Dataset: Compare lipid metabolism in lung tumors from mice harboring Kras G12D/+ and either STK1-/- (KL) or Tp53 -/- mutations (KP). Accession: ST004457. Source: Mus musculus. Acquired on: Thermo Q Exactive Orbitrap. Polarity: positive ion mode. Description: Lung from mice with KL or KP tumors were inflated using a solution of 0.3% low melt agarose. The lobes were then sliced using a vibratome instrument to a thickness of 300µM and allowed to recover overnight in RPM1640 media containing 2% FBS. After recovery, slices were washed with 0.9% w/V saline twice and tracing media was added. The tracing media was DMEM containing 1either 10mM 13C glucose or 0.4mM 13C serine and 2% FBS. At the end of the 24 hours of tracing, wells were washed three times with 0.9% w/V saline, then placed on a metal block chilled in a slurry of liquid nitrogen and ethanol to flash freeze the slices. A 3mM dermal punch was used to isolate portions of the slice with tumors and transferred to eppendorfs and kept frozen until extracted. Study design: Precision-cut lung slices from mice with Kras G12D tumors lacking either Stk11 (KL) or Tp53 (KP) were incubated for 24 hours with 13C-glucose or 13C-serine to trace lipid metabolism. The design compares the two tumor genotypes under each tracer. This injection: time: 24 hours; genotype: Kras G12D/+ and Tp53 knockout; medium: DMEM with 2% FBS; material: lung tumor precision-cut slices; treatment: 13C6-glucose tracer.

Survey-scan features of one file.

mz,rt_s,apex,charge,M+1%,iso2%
921.773,655,3.9e6,-,-,-
811.521,655,2.2e6,-,-,-
761.543,655,1.6e6,1,40,-
763.521,655,1.5e6,-,-,-
796.549,655,1.3e6,1,43,-
1209.746,655,8.1e5,1,90,-
566.418,655,3.0e6,1,35,-
787.521,655,1.6e6,-,-,-
844.614,655,9.6e5,-,-,-
1245.819,655,8.9e5,1,49,-
1024.677,655,8.6e5,-,-,-
892.600,656,2.4e6,1,44,-
1249.738,656,1.7e6,1,62,-
821.532,656,1.7e6,1,44,-
653.531,656,8.5e5,-,-,-
531.462,656,7.9e5,-,-,-
726.506,656,7.4e6,1,48,-
634.480,656,6.9e6,1,34,20
649.518,656,5.2e6,1,40,-
637.490,656,4.3e6,1,41,66
563.503,656,4.0e6,1,37,-
612.592,656,3.9e6,1,45,-
838.559,656,3.1e6,1,57,-
641.504,656,1.5e6,1,39,65
844.580,656,1.2e6,-,-,-
1251.838,656,1.0e6,-,-,-
679.556,656,8.5e5,-,-,-
757.574,657,3.4e6,1,38,15
880.581,657,2.2e6,-,-,-
566.513,657,1.2e6,1,36,-
776.522,657,1.2e6,-,-,-
714.505,657,1.0e6,1,50,-
681.563,657,1.0e6,-,-,-
713.511,657,1.6e6,-,-,-
715.550,657,1.1e6,1,61,-
797.532,658,6.0e6,1,42,13
803.552,658,2.4e6,1,40,-
749.532,658,1.1e6,-,-,-
796.578,658,6.8e6,1,34,13
820.579,658,4.1e6,1,42,-
676.527,658,1.6e6,1,36,-
817.569,658,1.5e6,-,-,-
640.528,658,9.6e5,-,-,-
800.542,658,9.4e5,-,-,-
731.532,659,7.5e6,-,-,-
779.553,659,3.5e6,-,-,-
800.579,659,2.2e6,-,-,-
897.548,659,1.1e6,1,49,-
705.552,659,8.3e5,1,59,-
637.518,659,2.1e6,1,44,-
914.574,659,1.9e6,1,51,-
886.579,660,2.4e6,1,52,-
730.527,660,2.0e6,-,-,-
834.527,660,1.9e6,-,-,-
755.532,660,4.9e6,1,40,-
802.519,660,3.7e6,1,41,-
700.488,660,3.6e6,1,37,-
732.535,660,3.1e6,1,33,-
1378.079,660,1.8e6,1,68,56
811.557,660,8.0e5,-,-,-
854.646,660,7.9e5,-,-,-
613.518,661,6.4e6,1,42,-
1458.036,661,3.6e6,1,80,55
1359.016,661,2.7e6,1,89,72
1356.005,661,2.4e6,1,80,59
873.547,661,2.3e6,1,61,-
616.528,661,2.1e6,1,47,-
849.548,661,1.2e6,1,58,-
1471.080,661,1.2e6,-,-,-
513.536,661,7.9e5,-,-,-
705.596,661,7.1e6,1,25,35
837.641,661,1.7e6,-,-,-
752.521,662,7.3e6,1,40,-
821.553,662,1.7e6,1,74,-
703.497,662,1.1e6,-,-,-
893.584,662,8.5e5,-,-,-
763.558,662,8.4e5,-,-,-
561.524,662,2.0e6,1,42,-
862.579,662,9.4e5,-,-,-
1401.015,663,1.1e6,1,74,71
1410.045,663,1.0e6,1,78,75
570.567,663,4.1e6,-,-,-
1081.698,663,3.2e6,1,58,22
1404.026,663,1.3e6,1,85,54
1407.037,663,1.2e6,1,84,49
752.582,663,1.1e6,1,60,107
741.576,663,1.0e6,-,-,-
759.545,663,9.6e5,1,63,-
737.564,663,8.8e5,-,-,-
749.603,663,8.0e5,-,-,-
838.644,663,7.9e5,-,-,-
566.553,664,8.5e6,1,41,-
564.546,664,7.6e6,1,57,-
729.536,664,6.5e6,1,47,-
578.593,664,6.4e6,1,42,-
576.587,664,6.3e6,1,45,-
562.540,664,6.2e6,1,58,-
568.560,664,6.2e6,1,41,-
580.600,664,4.6e6,1,34,-
574.580,664,4.5e6,-,-,-
560.533,664,4.3e6,-,-,-
572.573,664,4.0e6,-,-,-
575.583,664,3.4e6,-,-,-
613.271,664,3.3e6,1,24,-
745.498,664,2.7e6,1,41,-
582.606,664,2.7e6,1,20,-
573.577,664,2.5e6,-,-,-
558.526,664,2.4e6,-,-,-
696.474,664,2.2e6,1,56,-
726.526,664,2.1e6,1,39,-
756.596,664,2.1e6,1,59,85
751.558,664,1.8e6,1,48,-
719.531,664,1.8e6,1,44,-
1065.704,664,1.8e6,1,73,-
757.537,664,1.7e6,1,50,-
768.637,664,1.6e6,1,51,86
1452.044,664,1.6e6,-,-,-
1446.025,664,1.5e6,1,97,-
760.609,664,1.4e6,1,49,70
764.623,664,1.1e6,1,46,105
739.571,664,1.1e6,-,-,-
751.519,664,1.1e6,-,-,-
825.646,664,1.0e6,-,-,-
755.593,664,9.9e5,-,-,-
584.613,664,9.2e5,-,-,-
743.553,665,2.9e6,1,34,32
561.536,665,2.7e6,-,-,-
559.530,665,2.1e6,-,-,-
739.526,665,1.5e6,-,-,-
1560.063,665,1.2e6,1,98,-
863.604,665,1.1e6,-,-,-
772.650,665,1.1e6,-,-,-
846.578,665,1.0e6,1,36,53
840.574,665,9.5e5,1,76,92
743.583,665,9.0e5,-,-,-
948.329,665,8.1e5,-,-,-
857.584,665,4.6e6,1,50,17
805.536,665,2.2e6,-,-,-
571.570,665,2.0e6,-,-,-
793.548,665,1.7e6,-,-,-
823.547,665,1.5e6,1,45,-
772.548,665,9.8e5,-,-,-
512.197,665,9.6e5,-,-,-
536.277,665,9.4e5,-,-,-
745.590,665,8.6e5,-,-,-
751.610,665,8.4e5,-,-,-
1566.077,665,8.3e5,-,-,-
850.592,665,8.1e5,-,-,-
840.557,666,5.9e6,1,43,15
787.529,666,2.1e6,-,-,-
711.592,666,1.7e6,-,-,-
649.401,666,1.6e6,1,57,-
960.532,666,1.3e6,1,62,-
1033.733,666,7.2e6,1,53,17
776.579,666,5.6e6,1,49,-
657.234,666,2.8e6,-,-,-
723.539,666,1.8e6,-,-,-
709.584,666,1.5e6,-,-,-
803.541,666,1.5e6,-,-,-
715.604,666,1.1e6,-,-,-
761.532,666,8.7e5,-,-,-
1263.829,666,8.3e5,1,124,-
708.581,666,8.2e5,-,-,-
589.518,667,4.1e6,1,49,-
709.608,667,2.3e6,-,-,-
778.558,667,1.3e6,1,47,-
860.989,667,1.1e6,-,-,-
1032.727,667,9.2e5,-,-,-
810.528,667,3.8e6,1,50,-
786.527,667,2.9e6,-,-,-
769.548,667,2.6e6,1,48,-
717.525,667,1.7e6,-,-,-
592.528,667,1.6e6,1,47,-
961.033,667,1.4e6,-,-,-
707.578,667,1.1e6,-,-,-
750.559,667,1.0e6,-,-,-
736.584,667,8.8e5,-,-,-
1015.722,667,8.7e5,-,-,-
799.547,667,8.2e5,-,-,-
530.287,667,8.0e5,-,-,-
611.539,668,6.9e6,1,42,8
871.569,668,6.2e6,1,48,21
1024.677,668,3.2e6,1,61,35
1229.772,668,2.4e6,1,68,34
802.537,668,2.1e6,-,-,-
736.511,668,1.8e6,1,38,-
816.573,668,1.6e6,1,48,-
713.598,668,1.5e6,-,-,-
512.276,668,1.4e6,-,-,-
1042.736,668,1.3e6,-,-,-
583.508,668,1.0e6,-,-,-
658.237,668,9.8e5,-,-,-
712.595,668,8.3e5,-,-,-
802.558,668,8.0e5,-,-,-
798.526,668,1.7e6,-,-,-
659.511,668,9.9e5,-,-,-
822.527,668,9.6e5,-,-,-
768.545,669,1.3e6,-,-,-
782.611,669,2.8e6,-,-,-
585.545,669,2.6e6,-,-,-
